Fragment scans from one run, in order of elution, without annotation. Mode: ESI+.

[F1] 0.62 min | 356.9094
288.922	0.37;
220.935	0.81;
90.977	1.00;
80.948	0.03

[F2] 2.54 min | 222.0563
187.094	1.00;
186.086	0.33;
170.070	0.04;
109.072	0.05;
108.069	0.04

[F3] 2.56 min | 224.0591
224.059	1.00;
200.972	0.03;
187.094	0.39;
186.086	0.13;
177.957	0.03;
159.969	0.09;
155.975	0.04;
141.959	0.07;
131.974	0.04;
113.964	0.09

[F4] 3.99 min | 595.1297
595.123	0.05;
465.086	0.19;
371.069	0.26;
353.059	0.26;
344.055	0.20;
335.049	0.22;
317.046	1.00;
301.074	0.15;
279.091	0.08;
237.111	0.08

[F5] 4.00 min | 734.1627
465.086	1.00;
456.079	0.24;
371.070	0.28;
353.058	0.27;
344.054	0.96;
335.049	0.75;
317.036	0.16;
279.091	0.62;
213.114	0.16;
204.044	0.22

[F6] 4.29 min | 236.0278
231.024	0.03;
213.012	0.10;
208.007	0.34;
199.255	0.03;
195.102	0.04;
189.996	1.00;
171.985	0.33;
148.970	0.05;
130.959	0.06;
91.865	0.03

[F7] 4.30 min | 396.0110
372.998	0.03;
368.016	0.05;
363.011	0.27;
345.000	1.00;
326.990	0.11;
290.012	0.06;
272.002	0.06

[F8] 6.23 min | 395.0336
395.036	0.03;
390.053	0.05;
385.050	1.00;
370.026	0.13;
369.018	0.02;
367.039	0.74;
352.015	0.05;
349.026	0.08

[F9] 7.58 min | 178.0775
178.078	1.00;
119.086	0.01;
119.049	0.11;
91.054	0.05;
88.022	0.01

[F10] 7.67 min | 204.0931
204.093	1.00;
163.075	0.03;
139.982	0.14;
138.054	0.01;
121.958	0.01;
116.966	0.02

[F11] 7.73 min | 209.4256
162.007	0.04;
145.001	0.16;
143.997	0.26;
126.990	0.07;
125.986	0.11;
120.981	0.11;
103.054	0.04;
102.970	0.23;
85.963	0.15;
84.960	1.00

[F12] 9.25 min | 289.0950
289.095	1.00;
242.907	0.02;
220.935	0.16;
191.180	0.01;
116.071	0.03;
102.055	0.02;
90.977	0.51

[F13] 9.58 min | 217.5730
215.070	1.00;
212.108	0.06;
206.065	0.50;
204.064	0.24;
201.055	0.51;
192.049	0.31;
190.048	0.17;
184.112	0.06;
121.017	0.28;
103.007	0.30

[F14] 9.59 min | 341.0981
341.099	0.96;
327.083	0.16;
314.047	0.04;
296.295	0.04;
287.110	0.03;
286.108	0.53;
269.100	0.06;
268.097	1.00;
212.107	0.08;
184.112	0.04

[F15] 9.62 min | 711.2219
711.223	0.03;
439.118	0.06;
416.102	0.32;
398.092	1.00;
370.060	0.06;
360.076	0.03;
346.097	0.03;
334.096	0.06;
328.086	0.03;
316.086	0.17

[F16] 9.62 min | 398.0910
398.092	1.00;
388.071	0.04;
370.060	0.14;
360.076	0.06;
346.097	0.07;
339.102	0.04;
334.097	0.23;
328.086	0.07;
316.086	0.62;
298.075	0.09

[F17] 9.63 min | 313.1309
313.131	1.00;
298.108	0.36;
286.108	0.03;
285.100	0.14;
270.077	0.04;
268.097	0.06;
252.066	0.04;
241.110	0.21;
240.102	0.07;
213.115	0.04

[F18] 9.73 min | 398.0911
398.091	1.00;
380.319	0.37;
370.061	0.13;
357.148	0.58;
346.097	0.08;
334.096	0.23;
316.086	0.58;
309.279	0.09;
299.142	0.11;
298.075	0.13

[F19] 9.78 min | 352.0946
352.094	1.00;
334.105	0.02;
317.239	0.02;
311.127	0.11;
185.044	0.01;
151.999	0.01;
142.938	0.03;
114.066	0.02

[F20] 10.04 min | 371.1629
371.163	1.00;
354.336	0.10;
326.333	0.21;
325.328	0.03;
310.311	0.70;
297.334	0.07;
282.279	0.06;
268.265	0.04;
90.092	0.03;
88.076	0.04

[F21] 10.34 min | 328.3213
311.318	0.04;
283.263	1.00;
184.206	0.09;
109.101	0.02;
97.102	0.02;
95.086	0.05;
90.091	0.35;
85.101	0.03;
81.070	0.02

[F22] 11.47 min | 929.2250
929.225	1.00;
361.027	0.23;
358.070	0.29;
357.068	0.41;
356.072	0.33;
355.069	0.20;
301.058	0.21;
299.063	0.21;
167.056	0.18;
91.058	0.82

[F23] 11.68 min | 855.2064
855.207	1.00;
361.026	0.21;
358.068	0.27;
357.069	0.36;
356.071	0.21;
301.060	0.29;
299.061	0.25;
287.008	0.33;
285.010	0.22;
91.057	0.67

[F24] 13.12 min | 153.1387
153.139	0.75;
140.976	0.11;
135.970	0.17;
117.960	0.28;
112.018	0.70;
101.011	0.27;
100.014	0.11;
98.007	0.30;
89.002	1.00;
79.997	0.09

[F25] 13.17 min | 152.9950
135.970	0.15;
129.979	0.43;
117.960	0.27;
112.018	0.61;
111.968	0.97;
100.014	0.31;
98.007	0.39;
89.002	1.00;
88.952	0.19;
88.004	0.16

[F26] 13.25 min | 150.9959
131.974	0.28;
113.964	0.55;
110.020	0.22;
99.014	0.04;
96.009	0.03;
87.004	1.00;
77.999	0.22

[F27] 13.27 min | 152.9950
152.995	0.09;
129.979	0.49;
117.960	0.13;
112.018	0.24;
111.968	1.00;
100.014	0.16;
98.007	0.22;
89.002	0.55;
88.953	0.22;
88.004	0.09

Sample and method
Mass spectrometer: Q Exactive
Sample: run type: blank
Data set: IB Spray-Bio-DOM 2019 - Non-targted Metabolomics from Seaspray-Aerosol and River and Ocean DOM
